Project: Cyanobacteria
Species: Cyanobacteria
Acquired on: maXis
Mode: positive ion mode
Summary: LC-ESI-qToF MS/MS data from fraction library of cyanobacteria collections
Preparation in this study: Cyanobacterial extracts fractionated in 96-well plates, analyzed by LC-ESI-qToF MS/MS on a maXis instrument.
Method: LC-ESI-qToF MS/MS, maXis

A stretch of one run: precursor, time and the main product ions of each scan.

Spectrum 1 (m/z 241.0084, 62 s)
+++ (> 40 %): 162.9737
++ (10–40 %): 181.9881 172.0648
+ (≤ 10 %): 219.9539 198.9523 195.0335 183.9830 180.9833 179.9722 178.9093 164.9740 163.9743 153.9972 148.9080 147.0849 134.9799 118.9825 101.9942

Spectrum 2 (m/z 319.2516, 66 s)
+++ (> 40 %): 240.9869 162.9725
++ (10–40 %): 242.9816 180.9823 164.9698
+ (≤ 10 %): 317.0597 296.9083 258.9992 258.9071 244.9779 243.7910 241.9850 241.1028 236.1441 229.9134 218.9869 204.0002 182.9936 178.1692 163.9763 119.0867 116.8861 71.0730

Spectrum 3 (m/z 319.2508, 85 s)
+++ (> 40 %): 240.9861 162.9725
++ (10–40 %): 180.9834
+ (≤ 10 %): 316.2303 306.9075 277.0533 262.9989 260.9921 259.8616 245.0240 242.9884 241.9873 239.1317 239.0947 235.2026 219.0983 210.9740 210.0616 200.9781 197.9706 182.9748 177.9324 168.1090 165.9485 165.0269 164.9730 163.9807 162.8305 150.0659 146.9664 145.1049 141.9506 140.0271 97.9941 85.9959

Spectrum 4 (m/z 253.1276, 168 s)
+++ (> 40 %): 193.0833
++ (10–40 %): 251.1265 246.0997 213.0748 212.0741 197.1162 176.9938 167.1035 164.0643 155.1051 150.1121 143.0457 139.0365 135.0796 65.0518
+ (≤ 10 %): 238.1201 223.0692 217.0322 196.0682 195.0357 189.0950 184.0553 182.9823 177.1289 177.0786 175.1269 175.0757 167.0603 162.0694 159.1214 159.0785 157.0369 154.1351 152.0568 139.0819 113.0978

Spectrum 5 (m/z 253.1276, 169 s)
+++ (> 40 %): 193.0827
++ (10–40 %): 251.0877 177.0869 167.1066 139.0396
+ (≤ 10 %): 251.1231 224.2298 213.1125 212.9701 212.8975 211.0740 196.1088 195.0993 195.0689 195.0429 194.0983 194.0797 193.1098 191.0588 185.0420 182.0385 179.1768 170.9513 168.0665 164.0434 163.1097 162.0744 157.0418 151.8801 140.1471 139.1145 137.0567 131.0888 121.1008 105.0684 98.9751

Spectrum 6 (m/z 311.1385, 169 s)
+++ (> 40 %): 309.1697 268.1194 267.1187 241.1033 235.0974 203.1401
++ (10–40 %): 309.2092 309.1307 300.0256 291.1606 277.1622 263.1342 261.1493 249.1496 243.1116 240.1388 238.1322 237.1333 234.0683 231.1264 231.0758 230.9609 219.0951 216.9852 213.1589 207.1009 197.1176 194.0557 170.1093 169.0959 159.0784 154.9365 150.1003 133.1016 115.0405 95.0941

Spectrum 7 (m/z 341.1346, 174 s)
+++ (> 40 %): 325.1677 323.1122 300.2771 298.1832 282.0874 281.0842 279.1572 279.0870 264.1265 263.1260 261.1105 219.0920 203.1403 174.0669 109.1003
++ (10–40 %): 323.1898 300.1046 294.0941 285.1551 283.1258 254.1693 253.1021 243.0276 242.0823 236.1370 227.0696 224.0807 213.1036 198.0285 191.1094 177.0316 167.0293 152.0591 147.1326 139.0043 128.0307

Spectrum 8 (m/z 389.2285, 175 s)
+++ (> 40 %): 387.1776
++ (10–40 %): 373.1989 371.1835 357.6800 329.1763 312.8764 311.1539 310.1416 308.9707 287.1366 281.1152 275.1676 266.1252 250.1148 237.8802 225.0408 201.0876 187.1104 153.0274 151.0349 149.1040 136.9710 119.0811 109.0991
+ (≤ 10 %): 335.1185 331.1866 330.0953 289.1388 286.1224 253.1078 211.1325 209.1206 205.0865 203.1048 173.0784 155.0836

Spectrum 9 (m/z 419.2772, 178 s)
+++ (> 40 %): 417.2227 417.1857 401.1821 401.1479 375.1410 375.1140 359.1890 357.2006 319.1578 317.1005 315.1544 304.0717 258.1601 251.1691 237.1273 215.1420 215.1176 203.1473 201.0932 193.0531 180.0807 159.1183 149.0991 121.0596 109.0993 54.9111
++ (10–40 %): 361.1227 343.1816 311.1537 273.1653 257.0549 255.1091 181.0862 167.1423 153.0495 145.1025

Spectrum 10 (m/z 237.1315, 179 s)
+++ (> 40 %): 235.1333 179.1079 177.1245 177.0885 177.0673 177.0181 173.0336 163.0762 154.0431 145.0394 139.0752 123.0444 117.0683 62.9958
++ (10–40 %): 225.1031 220.1444 219.0966 205.0804 202.0904 201.1381 199.8194 191.1493 191.0804 188.0777 186.0797 181.0992 175.1148 159.1202 156.0379 153.0907 143.0595 136.0354 125.0945 118.0284 107.0471 103.0272

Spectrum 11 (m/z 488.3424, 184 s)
+++ (> 40 %): 457.2470 251.1258
++ (10–40 %): 485.1887 452.2266 444.9683 440.2372 436.2835 435.6560 423.2181 409.1952 393.0811 370.1695 358.1991 356.6715 350.6684 314.1445 309.0997 305.1621 297.1229 282.1087 271.1007 249.1397 245.0853 233.0032 229.1582 217.1253 203.1471 195.8475 190.0644 184.1330 181.0700 179.0815 163.1144 149.0941 137.0960 125.0664

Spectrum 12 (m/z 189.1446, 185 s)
+++ (> 40 %): 171.1144 161.0947 157.0387 156.0923 155.0896 153.0541 148.1217 147.1160 145.1011 141.0659 133.0992 129.0671 119.0854 91.0600
++ (10–40 %): 175.9989 174.8576 174.0993 172.1158 161.1326 160.0894 147.0761 147.0090 146.1044 145.0610 144.0871 144.0585 143.9844 143.0808 133.0644 132.0814 121.0659 117.0711 105.0710 104.0375 88.8817 67.8810

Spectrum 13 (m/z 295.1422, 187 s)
+++ (> 40 %): 293.2406 293.2022 293.1677 293.1310 275.1673 275.1244 235.0929 233.1509 233.1115 215.0775 181.1035 169.0981 160.1341 151.0763 147.1154 145.1045
++ (10–40 %): 279.1335 276.1387 271.0792 248.1795 234.1134 232.0685 224.0832 212.1398 210.0507 203.0790 194.0663 184.0709 172.9525 155.0720 129.0684 117.0705 111.0801 107.0513 71.0172 61.0415

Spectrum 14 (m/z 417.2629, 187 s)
+++ (> 40 %): 415.2141 415.1749 414.1983 317.1379 245.0823 219.1013 161.0991
++ (10–40 %): 415.1861 401.2307 369.1670 366.6515 365.1166 341.1765 341.1319 323.6616 307.1400 305.1067 288.1217 286.1271 262.1272 253.0121 235.1193 225.1450 211.1120 193.1221 181.0673 175.0763 172.1212 169.0463 150.1019 149.0981 137.0168 135.0809 123.0493 122.0688 67.8959

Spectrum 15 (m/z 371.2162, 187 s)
+++ (> 40 %): 369.1665 353.1423 335.1581 313.1767 311.0833 295.1147 293.2104 292.2101 287.1003 270.1690 257.1220 248.0353 245.1539 227.1364 217.0931 215.1417 191.0695 181.1021 179.1177 171.1146 159.0799 157.0988 149.0938 143.0619 142.0165 133.0990 109.1011
++ (10–40 %): 357.1152 334.1613 333.2008 309.1067 271.1316 249.1496 180.9335 164.1123 143.0976

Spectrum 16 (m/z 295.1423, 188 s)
+++ (> 40 %): 235.0943
++ (10–40 %): 293.2076 293.1337 279.1998 277.0524 275.2666 275.1642 263.1757 261.1500 257.0985 251.0882 248.1483 247.9947 247.0908 245.1541 245.0825 236.0959 234.1653 221.0994 218.1119 216.0155 213.1249 183.1084 181.0541 177.0278 169.1034 167.1088 160.1374 159.1133 155.0706 150.0995 136.0844 128.0629 123.0825 117.0749 107.0452

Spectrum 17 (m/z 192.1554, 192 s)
+++ (> 40 %): 119.0480
++ (10–40 %): 190.1442 187.0014 179.9579 175.1660 175.0739 168.9637 165.0699 163.7939 163.1201 163.0053 162.0665 157.0516 153.1283 153.0545 148.1118 147.0939 145.1045 140.0079 135.0787 134.9769 130.0766 125.0799 123.0494 121.0531 120.9939 120.0491 118.9797 109.0643 107.0843 104.0561 92.9692 91.0518

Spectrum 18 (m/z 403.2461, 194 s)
+++ (> 40 %): 401.1890 305.1387 297.1425 261.1069 235.0888 214.1203 161.0977 145.0630 109.1013
++ (10–40 %): 401.2315 383.2291 379.1028 373.2205 372.1870 371.1933 370.1541 365.3615 365.2055 348.1321 345.1625 337.1437 288.1561 281.1121 245.1153 236.0968 235.1192 233.1223 227.1506 220.9872 209.1536 203.0624 196.0401 179.1048 159.9958 149.1077 143.0789

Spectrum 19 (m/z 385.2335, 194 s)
+++ (> 40 %): 305.1354
++ (10–40 %): 306.1376 303.1523 145.0986
+ (≤ 10 %): 383.1764 367.2261 315.0969 308.9720 308.1578 307.1340 268.1387 250.2566 249.1497 238.0922 233.1556 232.1509 231.1362 228.1024 224.0747 217.1463 215.1124 205.0467 197.1311 193.0616 189.1276 176.0814 171.0814 161.0978 161.0574 156.0930 147.0795 137.0650 136.9782 119.0406 109.1006 105.0655

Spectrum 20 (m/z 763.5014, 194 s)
+++ (> 40 %): 761.3786 760.3845 748.4531 703.4059 701.3565 683.3788 586.7897 560.2571 549.3187 506.1743 415.2071 404.2074 401.1965 397.1947 381.1504 365.2055 346.1335 343.1862 331.1486 317.1469 291.1604 274.1553 273.1435 271.1255 270.1565 266.2000 265.1069 252.1428 224.1671 219.1067 187.0751 179.1048 161.0574 159.0809 133.0970 119.0840

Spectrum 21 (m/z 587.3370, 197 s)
+++ (> 40 %): 305.1353
++ (10–40 %): 585.2993 306.1398 245.1099
+ (≤ 10 %): 585.2321 584.3041 568.3038 545.1599 531.2587 437.2065 434.2073 430.0868 396.7153 391.1145 373.1647 347.1824 343.1696 307.1448 305.0542 296.1728 259.1295 256.0632 255.1500 243.1077 228.1439 222.1064 219.0944 214.0919 169.0203 161.0989 153.0985 153.0591 151.1080 149.0966 147.1153 123.0448

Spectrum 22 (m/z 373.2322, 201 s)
+++ (> 40 %): 371.1829 355.1904 231.0975 229.1196 191.0688 109.1010
++ (10–40 %): 357.2121 356.1938 331.2133 327.1587 313.1379 312.2002 311.2006 305.1366 301.1878 297.0806 293.2087 286.1534 269.1447 239.1371 232.1030 227.1430 225.1721 192.0725 190.1019 189.0899 188.0779 185.1066 179.1056 177.0956 174.0615 173.1294 172.0874 149.0925 147.0793 143.0930

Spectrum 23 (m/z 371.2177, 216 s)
+++ (> 40 %): 369.1685 267.1347 226.1328
++ (10–40 %): 355.1686 353.2561 353.1686 335.1745 325.1435 309.1459 293.2091 291.1180 287.1214 284.1358 281.1552 273.0884 269.1500 268.1338 231.1001 227.1022 215.0981 192.0759 191.0699 190.0950 189.0904 187.0706 151.0393 141.0695 95.0125
+ (≤ 10 %): 355.1926 352.7701 288.1321 266.9796 232.1113 223.1133 206.9946 154.0211

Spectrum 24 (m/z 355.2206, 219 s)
+++ (> 40 %): 353.2332 353.1702 296.1612 295.1598
++ (10–40 %): 353.2643 351.9661 339.1923 337.2157 335.2138 323.0672 311.2268 297.1805 293.1766 277.0388 275.0811 257.1278 255.1435 245.1692 219.1384 208.2215 201.1323 199.1446 179.1095 171.1355 169.9891 169.1056 163.0735 159.1180 159.0804 157.1011 157.0686 149.0913 136.0841 133.1011 109.0989 97.1012

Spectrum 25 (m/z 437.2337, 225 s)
+++ (> 40 %): 437.2385 356.2020 355.1821 173.0938
++ (10–40 %): 433.2625 427.7171 422.2004 415.2438 400.2312 397.2136 393.1609 380.7195 375.2150 361.1732 359.1772 359.1035 358.2065 354.0716 353.2220 351.1269 322.1345 303.1005 286.0614 259.0976 244.0738 225.0871 213.1264 202.1668 201.1212 199.0465 178.0990 177.0462 163.1118 162.9720 138.0787 131.0884

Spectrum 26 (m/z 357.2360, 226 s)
+++ (> 40 %): 355.1879
++ (10–40 %): 355.2619 342.1015 341.2244 339.1943 326.1620 319.0666 313.2185 312.1126 305.1413 299.1969 268.2034 249.0898 238.1051 223.1547 221.1141 220.9464 220.1150 210.1012 199.1196 199.0719 198.1379 193.1166 181.1129 180.9897 177.9132 173.0939 171.1135 170.1141 161.0419 160.0862 157.1013 139.0557 121.1033 117.0673 107.0822

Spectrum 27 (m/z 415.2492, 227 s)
+++ (> 40 %): 119.0851
++ (10–40 %): 413.1862 392.8524 372.1978 371.1793 366.0992 358.1577 357.6682 355.1885 331.6950 328.1345 322.1275 318.1785 295.1738 288.1398 245.1145 230.9754 220.1031 219.0992 217.1048 216.1052 207.0345 189.1260 181.0513 151.0029 147.0672 135.1063 121.0970 108.1061 107.0810 105.0714 98.0666 59.8902
+ (≤ 10 %): 167.0341 163.1067 120.0891

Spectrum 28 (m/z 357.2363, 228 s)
+++ (> 40 %): 355.1879
++ (10–40 %): 339.1980 297.1440 296.1692 295.1674 293.1727 257.1474 255.1808 212.1561 183.1111 145.0757 133.1014 132.0862 109.1005
+ (≤ 10 %): 300.1974 294.1624 287.0891 277.1580 275.1674 267.1844 249.0174 245.0886 224.1191 221.1319 214.1388 211.1589 201.1308 191.1388 187.0775 161.1304 151.0813 147.1107 145.0996 141.0695 93.0690 80.0915

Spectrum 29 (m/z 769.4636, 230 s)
+++ (> 40 %): 437.1925
++ (10–40 %): 438.1973 355.1865
+ (≤ 10 %): 767.3987 751.3453 724.3498 602.3115 518.2347 439.2030 437.2800 434.6596 425.1281 407.0563 395.1662 392.2372 377.1979 377.0317 371.1967 359.8205 357.1926 356.1841 355.1396 355.0421 327.1546 324.1715 319.1838 307.0938 297.1499 278.1511 241.1229 237.1421 161.1050 159.1209 149.0965 137.0890 108.0584

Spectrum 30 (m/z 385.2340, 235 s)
+++ (> 40 %): 383.1717 325.1788 308.9723 306.1718 305.1730 281.1314 245.1146 204.1125
++ (10–40 %): 383.2453 362.1381 355.1789 345.1485 326.1793 319.1055 305.1329 301.1771 295.1956 289.1595 287.1585 282.1902 269.1454 260.1075 255.1691 247.0332 246.9831 233.1793 232.1169 230.9632 220.1118 219.1091 216.1030 205.0844 199.0745 164.0772 161.1049 146.1033

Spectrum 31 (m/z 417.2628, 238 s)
+++ (> 40 %): 285.1455 245.1152
++ (10–40 %): 415.2141 401.2474 399.2170 372.1979 371.1826 355.1961 339.1876 339.1258 333.1633 286.1478 277.8644 272.1386 260.1367 259.1304 244.1414 220.1015 219.0963 205.0822 193.0823 179.0645 133.9798 125.0597 124.9885 119.0866
+ (≤ 10 %): 346.1589 301.1497 284.1428 284.0489 215.1041 213.0887 207.0346 183.0599 175.1053 106.0734

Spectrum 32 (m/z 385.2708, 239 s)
+++ (> 40 %): 383.2364
++ (10–40 %): 367.2266 365.3681 360.1790 337.1371 325.1783 323.1639 309.1639 308.9761 306.1741 305.1718 291.2717 282.1400 281.1317 270.1394 269.1754 269.1331 251.1225 247.0632 240.1434 238.9644 226.1314 225.1031 223.0802 205.0819 194.9405 187.1508 178.0830 177.0832 171.1226 169.0458 164.0790 161.0948 156.0390 149.0600 103.0554

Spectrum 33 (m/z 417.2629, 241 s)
+++ (> 40 %): 399.2108 371.1875 285.1492 259.1295
++ (10–40 %): 415.2418 415.2088 400.2213 397.2036 382.6911 365.7073 360.2248 347.1450 339.1953 331.1609 320.9037 310.1540 309.1174 301.9239 301.1187 293.1465 290.1049 277.1087 263.1401 247.1211 245.1323 241.1824 219.1026 205.0844 190.1387 185.0931 168.0698 163.0383 143.9680 128.0621 119.0854 98.9753

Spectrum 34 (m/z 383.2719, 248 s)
+++ (> 40 %): 281.1360
++ (10–40 %): 366.2746 365.2271 305.1740 303.1216 283.1508 282.1424 205.0789
+ (≤ 10 %): 367.2284 341.1785 307.1786 297.1314 289.1355 283.1014 275.7389 265.1001 263.1337 253.8075 243.0926 241.1200 230.9665 229.1192 223.0925 212.1486 209.1015 209.0526 195.0297 188.1161 177.0172 171.1098 165.0530 164.0793 163.1095 162.0614 136.9913 105.0756

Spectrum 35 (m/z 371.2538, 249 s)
+++ (> 40 %): 369.2679 369.2055 339.1931 293.2072 286.1144 285.1050
++ (10–40 %): 357.1530 340.2013 336.1354 321.1747 315.2073 304.1272 303.2012 294.2174 291.9449 291.1294 283.1608 280.1116 268.1318 266.0795 265.0417 244.1115 235.1438 234.1592 226.1496 189.1246 185.0930 185.0714 180.0833 172.0847 163.0738 159.8622 143.0668 130.1651 117.0684 95.0609

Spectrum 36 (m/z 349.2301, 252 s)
+++ (> 40 %): 347.1784 333.1975 331.1445 324.6687 316.2187 306.0809 297.1911 297.1808 283.2111 279.1765 260.1400 247.1680 230.8887 214.1359 197.0918 185.1283 179.0806 172.0874 171.1188 167.0342 165.0213 159.1133 157.0640 155.0824 145.0661 143.0882 139.0722 136.9796 133.0968 97.0955 46.9466
++ (10–40 %): 290.1015 270.1104 248.8981 222.1838 183.1162

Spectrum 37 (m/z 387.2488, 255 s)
+++ (> 40 %): 385.2322 341.1732 300.1682
++ (10–40 %): 384.2242 377.2215 342.1717 317.1720 315.1607 308.1909 307.1807 301.1830 299.1510 283.1743 269.1495 246.1226 245.1129 229.1196 212.1515 205.0822 201.1285 200.0898 193.1167 154.0630 153.0525
+ (≤ 10 %): 356.1834 286.3175 251.0566 208.1055 198.1353 188.9851 167.1165 165.1005 165.0519 158.0657 153.0864 143.0858

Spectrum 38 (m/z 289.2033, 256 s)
+++ (> 40 %): 287.2006 287.1530 280.9017 273.2135 272.9142 272.1783 267.2138 245.1542 233.1433 232.0052 230.9122 229.0591 223.1015 220.9338 219.1095 214.1360 212.9466 212.0994 210.1101 201.1243 187.0613 186.9416 183.0681 176.1473 172.9684 161.0888 159.1234 157.8857 144.0994 136.9750 126.0589 125.0576 113.0595 111.0414

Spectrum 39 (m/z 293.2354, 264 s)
+++ (> 40 %): 291.1948 277.1819 275.1982 247.1639 234.9549 228.0813 213.1646 191.1170 160.1328 131.0841 115.0510
++ (10–40 %): 291.0958 276.2086 274.1881 261.1008 233.1130 227.0876 218.0357 217.1228 209.0845 202.0880 197.0444 193.0837 178.0914 173.0941 171.1021 164.0820 163.1121 161.0927 159.1160 158.9654 157.1065 149.1308 142.1235 123.0892 117.0685

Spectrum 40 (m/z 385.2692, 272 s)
+++ (> 40 %): 383.2195 321.1795 302.1426 301.1407
++ (10–40 %): 383.1768 369.2022 368.2279 367.2246 339.1925 338.1806 322.1868 300.1312 227.1035 205.0828 179.0622
+ (≤ 10 %): 366.6523 345.9263 343.1411 340.2422 329.2320 323.0826 291.1638 289.1369 271.0981 265.1199 260.1416 259.1286 251.1074 236.0991 212.9468 180.1236 172.0406 154.0583 145.1047 144.1019 110.1060
